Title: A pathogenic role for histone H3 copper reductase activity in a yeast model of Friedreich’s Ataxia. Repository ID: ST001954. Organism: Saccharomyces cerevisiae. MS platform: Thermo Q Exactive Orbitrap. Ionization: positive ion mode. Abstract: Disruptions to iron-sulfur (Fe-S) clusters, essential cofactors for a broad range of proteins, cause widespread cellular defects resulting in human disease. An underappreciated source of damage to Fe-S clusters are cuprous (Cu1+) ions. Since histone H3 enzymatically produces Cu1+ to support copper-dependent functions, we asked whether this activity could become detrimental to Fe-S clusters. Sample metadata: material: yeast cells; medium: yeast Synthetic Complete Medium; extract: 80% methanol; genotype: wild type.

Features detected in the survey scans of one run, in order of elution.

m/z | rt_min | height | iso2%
166.0530 | 5.09 | 1.3e5 | -
150.0504 | 5.13 | 1.4e6 | -
150.0439 | 5.13 | 8.3e5 | -
150.0699 | 5.13 | 7.6e5 | -
150.0114 | 5.13 | 7.2e5 | -
270.0845 | 5.13 | 5.6e5 | -
458.2965 | 5.13 | 3.5e5 | -
267.1079 | 5.13 | 3.3e5 | -
455.1877 | 5.13 | 3.2e5 | -
401.1959 | 5.13 | 2.7e5 | -
398.1373 | 5.13 | 2.2e5 | -
128.0706 | 5.13 | 2.1e5 | -
133.0720 | 5.13 | 2.0e5 | -
133.0488 | 5.13 | 1.8e5 | -
485.1983 | 5.13 | 1.8e5 | -
136.0617 | 5.13 | 1.6e5 | -
402.1988 | 5.13 | 1.6e5 | -
448.2546 | 5.13 | 1.2e5 | -
315.1657 | 5.18 | 1.5e6 | -
327.1656 | 5.18 | 1.2e6 | -
482.3078 | 5.18 | 9.2e5 | -
150.0406 | 5.18 | 5.3e5 | -
300.1550 | 5.18 | 5.1e5 | -
441.2338 | 5.18 | 5.0e5 | -
459.1826 | 5.18 | 3.2e5 | -
480.1749 | 5.18 | 3.2e5 | -
237.0866 | 5.18 | 2.8e5 | -
137.0627 | 5.18 | 2.1e5 | -
450.1632 | 5.18 | 1.9e5 | -
354.1323 | 5.18 | 1.8e5 | -
479.1490 | 5.18 | 1.7e5 | -
269.1345 | 5.18 | 1.4e5 | -
310.0950 | 5.18 | 1.4e5 | -
372.1507 | 5.18 | 1.4e5 | -
261.1265 | 5.18 | 1.4e5 | -
146.0600 | 5.23 | 9.7e5 | -
155.0449 | 5.23 | 8.8e5 | -
343.2334 | 5.23 | 8.6e5 | -
379.1817 | 5.23 | 7.2e5 | -
292.1498 | 5.23 | 6.7e5 | -
375.1867 | 5.23 | 6.2e5 | -
207.0797 | 5.23 | 5.9e5 | -
147.0764 | 5.23 | 5.9e5 | -
159.0916 | 5.23 | 5.8e5 | -
144.0806 | 5.23 | 5.5e5 | -
206.0946 | 5.23 | 5.1e5 | -
190.0840 | 5.23 | 5.0e5 | -
373.1898 | 5.23 | 4.7e5 | -
129.0659 | 5.23 | 4.7e5 | -
405.1975 | 5.23 | 4.6e5 | -
199.1802 | 5.23 | 3.9e5 | -
118.0653 | 5.23 | 3.8e5 | -
447.2342 | 5.23 | 3.3e5 | -
344.1811 | 5.23 | 3.3e5 | -
387.2230 | 5.23 | 3.1e5 | -
464.2246 | 5.23 | 2.9e5 | -
143.0815 | 5.23 | 2.9e5 | -
218.1749 | 5.23 | 2.6e5 | -
345.1762 | 5.23 | 2.3e5 | -
223.1076 | 5.23 | 2.3e5 | -
170.0597 | 5.23 | 2.2e5 | -
214.0987 | 5.23 | 2.1e5 | -
401.2025 | 5.23 | 2.1e5 | -
328.1607 | 5.23 | 2.0e5 | -
130.0645 | 5.23 | 1.9e5 | -
428.2138 | 5.23 | 1.6e5 | -
321.1844 | 5.23 | 1.6e5 | -
229.1545 | 5.23 | 1.6e5 | -
387.1867 | 5.23 | 1.5e5 | -
341.1813 | 5.23 | 1.5e5 | -
227.1022 | 5.23 | 1.4e5 | -
449.9125 | 5.23 | 1.3e5 | -
170.0963 | 5.23 | 1.1e5 | -
500.2822 | 5.23 | 1.0e5 | -
215.1024 | 5.27 | 1.5e6 | -
211.0687 | 5.27 | 1.1e6 | -
416.1842 | 5.27 | 1.1e6 | -
364.1530 | 5.27 | 7.8e5 | -
348.1688 | 5.27 | 5.4e5 | -
172.1205 | 5.27 | 5.2e5 | -
219.1337 | 5.27 | 4.4e5 | -
288.1549 | 5.27 | 4.2e5 | -
359.2394 | 5.27 | 3.6e5 | -
221.0957 | 5.27 | 3.0e5 | -
192.0863 | 5.27 | 3.0e5 | -
205.0632 | 5.27 | 2.9e5 | -
422.2025 | 5.27 | 2.8e5 | -
331.1605 | 5.27 | 2.6e5 | -
290.1837 | 5.27 | 2.4e5 | -
232.6161 | 5.27 | 2.3e5 | -
562.2609 | 5.27 | 2.2e5 | -
322.1603 | 5.27 | 2.2e5 | -
288.2277 | 5.27 | 2.2e5 | -
205.1181 | 5.27 | 1.6e5 | -
278.1537 | 5.27 | 1.6e5 | -
247.1286 | 5.27 | 1.5e5 | -
319.1504 | 5.27 | 9.9e4 | -
138.0548 | 5.32 | 1.4e6 | -
137.0708 | 5.32 | 1.3e6 | -
260.1602 | 5.32 | 9.0e5 | -
